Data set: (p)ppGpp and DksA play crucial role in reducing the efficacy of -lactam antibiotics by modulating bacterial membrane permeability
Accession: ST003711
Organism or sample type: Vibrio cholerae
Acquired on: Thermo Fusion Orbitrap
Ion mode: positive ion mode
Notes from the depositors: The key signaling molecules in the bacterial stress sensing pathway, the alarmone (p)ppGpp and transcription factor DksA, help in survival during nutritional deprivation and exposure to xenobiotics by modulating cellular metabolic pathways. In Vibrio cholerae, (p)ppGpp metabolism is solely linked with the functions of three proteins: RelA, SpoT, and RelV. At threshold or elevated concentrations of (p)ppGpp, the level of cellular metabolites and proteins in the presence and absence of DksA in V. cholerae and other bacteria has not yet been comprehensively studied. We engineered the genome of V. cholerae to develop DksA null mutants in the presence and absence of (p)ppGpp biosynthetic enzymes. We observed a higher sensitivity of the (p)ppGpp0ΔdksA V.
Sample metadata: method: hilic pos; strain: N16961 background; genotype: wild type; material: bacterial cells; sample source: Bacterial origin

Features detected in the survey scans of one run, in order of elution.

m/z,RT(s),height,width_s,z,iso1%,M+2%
423.6659,171,8.1e3,18,-,-,-
513.5723,171,8.1e3,21,-,-,-
636.4157,171,7.4e3,12,-,-,-
314.2173,171,6.7e3,11,-,-,-
905.4257,171,6.5e3,21,-,-,-
799.7428,171,6.5e3,41,-,-,-
268.8313,171,6.4e3,18,-,-,-
602.4707,171,6.1e3,9,-,-,-
899.4341,171,6.1e3,7,-,-,-
922.3612,171,5.7e3,16,-,-,-
778.8134,171,5.7e3,14,-,-,-
410.6233,173,4.5e4,30,-,-,-
468.5818,173,3.6e4,30,-,-,-
396.6466,173,3.3e4,28,-,-,-
470.5791,173,2.9e4,35,-,-,-
484.5558,173,2.7e4,32,-,-,-
126.0663,173,2.5e4,16,-,-,-
340.6855,173,2.2e4,28,-,-,-
158.0125,173,1.4e4,48,-,-,-
562.4832,173,1.3e4,25,-,-,-
511.5750,173,1.2e4,20,-,-,-
380.6724,173,1.2e4,20,-,-,-
841.6016,173,1.1e4,44,-,-,-
866.5254,173,1.1e4,30,-,-,-
903.4288,173,1.0e4,18,-,-,-
98.0602,173,1.0e4,115,-,-,-
172.8513,173,1.0e4,28,-,-,-
528.5379,173,9.9e3,30,-,-,-
901.4314,173,9.6e3,25,-,-,-
419.6710,173,9.1e3,20,-,-,-
283.2245,173,8.8e3,16,-,-,-
889.4516,173,8.2e3,14,-,-,-
205.0473,173,8.1e3,7,-,-,-
376.6782,173,8.0e3,21,-,-,-
862.5308,173,7.7e3,28,-,-,-
490.5480,173,7.6e3,21,-,-,-
884.4965,173,7.2e3,28,-,-,-
847.5931,173,7.0e3,20,-,-,-
826.6634,173,6.6e3,18,-,-,-
284.8054,173,6.5e3,16,-,-,-
548.5064,173,6.4e3,16,-,-,-
218.1751,173,5.8e3,7,-,-,-
924.3583,173,5.7e3,11,-,-,-
318.2025,174,2.2e4,19,-,-,-
228.2322,174,1.8e4,168,-,-,-
385.3425,174,1.7e4,7,-,-,-
413.3375,174,1.5e4,14,-,-,-
204.0091,174,1.4e4,12,-,-,-
863.5673,174,8.5e3,46,-,-,-
416.6155,174,7.8e3,18,-,-,-
221.1384,174,7.4e3,74,-,-,-
299.0541,174,6.9e3,12,-,-,-
178.1227,174,6.8e3,27,-,-,-
906.3867,174,6.6e3,23,-,-,-
461.2429,174,6.4e3,9,-,-,-
569.5338,174,6.2e3,12,-,-,-
129.1023,174,5.9e3,16,-,-,-
190.8232,174,5.8e3,16,-,-,-
138.0550,176,8.5e4,9,-,-,-
425.9522,176,8.1e4,9,-,-,-
336.0457,176,7.8e4,9,-,-,-
427.9497,176,5.0e4,9,-,-,-
409.9783,176,4.9e4,9,-,-,-
499.8848,176,4.3e4,9,-,-,-
501.8819,176,3.8e4,7,-,-,-
485.9080,176,2.4e4,7,-,-,-
144.0656,176,2.2e4,7,-,-,-
575.8146,176,2.2e4,7,-,-,-
168.0656,176,2.1e4,9,-,-,-
557.8435,176,1.9e4,7,-,-,-
559.8407,176,1.9e4,7,-,-,-
573.8174,176,1.7e4,7,-,-,-
162.0584,178,4.7e4,9,-,-,-
280.0966,178,1.1e4,41,-,-,-
358.2278,180,3.2e4,11,-,-,-
328.2231,180,3.1e4,16,-,-,-
244.2635,180,2.8e4,11,-,-,-
318.1912,180,1.3e4,62,-,-,-
403.2554,180,1.2e4,11,-,-,-
616.4472,180,8.9e3,16,-,-,-
337.3143,180,7.3e3,71,-,-,-
293.1748,180,6.5e3,111,-,-,-
127.0728,181,3.6e4,16,-,-,-
171.0279,181,1.8e4,16,-,-,-
397.1837,181,1.5e4,12,-,-,-
155.0540,181,1.1e4,9,-,-,-
813.7198,181,8.7e3,28,-,-,-
291.7747,181,6.7e3,20,-,-,-
728.4629,181,5.9e3,16,-,-,-
392.2181,183,2.0e4,11,-,-,-
291.2279,183,1.2e4,12,-,-,-
505.1835,183,1.1e4,86,-,-,-
387.3217,183,7.8e3,12,-,-,-
204.1343,183,7.6e3,14,-,-,-
112.0651,185,2.1e4,14,-,-,-
389.2394,185,1.1e4,7,-,-,-
238.1159,185,9.5e3,9,-,-,-
309.2466,185,6.9e3,188,-,-,-
231.1703,187,7.5e4,7,-,-,-
342.2639,187,7.4e4,48,-,-,-
